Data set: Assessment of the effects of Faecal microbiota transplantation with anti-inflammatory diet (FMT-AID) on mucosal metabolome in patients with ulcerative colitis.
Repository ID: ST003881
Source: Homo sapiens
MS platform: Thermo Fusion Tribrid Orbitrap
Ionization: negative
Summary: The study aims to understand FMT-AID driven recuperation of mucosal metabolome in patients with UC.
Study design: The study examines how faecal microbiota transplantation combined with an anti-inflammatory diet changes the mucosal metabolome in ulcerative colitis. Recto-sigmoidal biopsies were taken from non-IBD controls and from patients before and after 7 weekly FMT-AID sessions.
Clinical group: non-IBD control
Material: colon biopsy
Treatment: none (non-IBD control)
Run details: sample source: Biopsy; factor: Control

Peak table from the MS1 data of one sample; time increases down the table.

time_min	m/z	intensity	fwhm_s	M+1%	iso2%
8.97	129.0556	1.5e5	151	-	-
8.97	316.9480	7.8e4	77	-	-
8.97	91.0551	3.2e4	38	-	-
8.97	462.1776	3.0e4	19	-	-
8.97	289.1659	2.2e4	10	-	-
8.97	403.1975	2.0e4	7	-	-
8.97	409.2240	1.4e4	12	-	-
9.00	223.0976	1.9e5	7	10	-
9.00	329.1907	1.8e5	7	-	-
9.00	407.2080	1.0e5	7	-	-
9.00	309.1707	5.1e4	9	-	-
9.00	215.9217	4.9e4	52	-	-
9.00	291.1716	3.9e4	7	-	-
9.00	693.3394	2.2e4	7	-	-
9.00	343.2129	2.1e4	31	-	-
9.00	200.8587	1.6e4	40	-	-
9.03	131.9441	1.5e5	61	7	-
9.03	259.1817	7.6e4	9	-	-
9.03	128.9496	7.3e4	57	-	-
9.03	231.0275	5.4e4	47	-	-
9.03	135.8946	4.8e4	50	-	-
9.03	381.2036	4.1e4	9	-	-
9.03	130.9289	2.3e4	66	-	-
9.03	148.9186	2.2e4	270	-	-
9.03	302.1975	2.2e4	14	-	-
9.03	197.1182	1.9e4	30	-	-
9.03	411.2391	1.7e4	10	-	-
9.03	299.1867	1.7e4	33	-	-
9.06	99.9256	1.5e5	132	-	-
9.06	98.9390	6.6e4	57	-	-
9.06	213.1132	5.7e4	17	-	-
9.06	194.9242	4.5e4	268	-	-
9.06	208.9214	4.1e4	45	-	-
9.06	287.1501	4.0e4	9	-	-
9.06	541.2663	2.7e4	12	-	-
9.06	227.0906	2.3e4	10	-	-
9.06	255.1603	2.0e4	23	-	-
9.06	195.0298	1.6e4	35	-	-
9.06	299.1499	1.5e4	52	-	-
9.06	330.8994	1.4e4	61	-	-
9.06	341.1970	1.3e4	9	-	-
9.09	159.1025	3.0e5	9	-	-
9.09	253.1083	1.8e5	9	-	-
9.09	272.1869	1.7e5	7	-	-
9.09	154.9903	1.6e5	7	-	-
9.09	240.0514	1.5e5	12	12	-
9.09	450.2073	8.6e4	7	-	-
9.09	209.0819	5.4e4	7	-	-
9.09	156.9874	4.8e4	7	-	-
9.09	166.0508	3.5e4	16	-	-
9.09	360.0381	2.8e4	40	-	-
9.09	287.0694	2.5e4	7	-	-
9.09	116.9306	2.4e4	24	-	-
9.09	325.2023	2.3e4	10	-	-
9.09	413.2549	2.3e4	17	-	-
9.09	481.3135	1.6e4	61	-	-
9.09	171.0120	1.3e4	43	-	-
9.12	533.0212	1.1e5	7	-	-
9.12	462.2996	9.3e4	30	26	-
9.12	283.1553	4.8e4	12	-	-
9.12	341.1145	3.9e4	10	-	-
9.12	299.0311	3.3e4	19	-	-
9.12	132.9000	2.1e4	35	-	-
9.12	243.0333	2.0e4	68	-	-
9.12	484.2380	1.6e4	12	-	-
9.12	314.9885	1.6e4	87	-	-
9.12	137.8916	1.4e4	49	-	-
9.12	285.1709	1.4e4	45	-	-
9.15	136.8915	1.6e5	50	-	-
9.15	385.2236	1.5e5	7	-	-
9.15	819.3836	6.7e4	7	-	-
9.15	313.9961	5.4e4	84	-	-
9.15	215.0513	5.3e4	7	-	-
9.15	145.9234	4.9e4	63	-	-
9.15	417.2134	4.2e4	7	-	-
9.15	169.0140	4.1e4	153	-	-
9.15	327.1354	3.8e4	7	-	-
9.15	155.8654	3.8e4	23	-	-
9.15	277.9890	3.3e4	10	-	-
9.15	208.0615	3.0e4	7	-	-
9.15	309.1019	2.3e4	158	-	-
9.15	117.9360	2.2e4	56	-	-
9.15	396.8914	2.1e4	59	-	-
9.15	142.9288	2.0e4	57	-	-
9.15	254.6230	2.0e4	19	-	-
9.15	327.1639	1.9e4	19	-	-
9.15	162.0195	1.9e4	92	-	-
9.15	293.1799	1.5e4	17	-	-
9.15	232.0002	1.5e4	28	-	-
9.17	193.9917	2.1e5	69	-	-
9.17	248.9605	1.5e5	252	-	-
9.17	187.1338	1.2e5	7	-	-
9.17	153.8684	7.7e4	23	-	-
9.17	223.1339	6.7e4	7	-	-
9.17	221.9866	6.5e4	56	-	-
9.17	401.0883	6.3e4	7	-	-
9.17	249.0408	4.4e4	7	-	-
9.17	248.0177	4.4e4	33	-	-
9.17	237.1114	3.6e4	5	-	-
9.17	115.9182	3.3e4	10	-	-
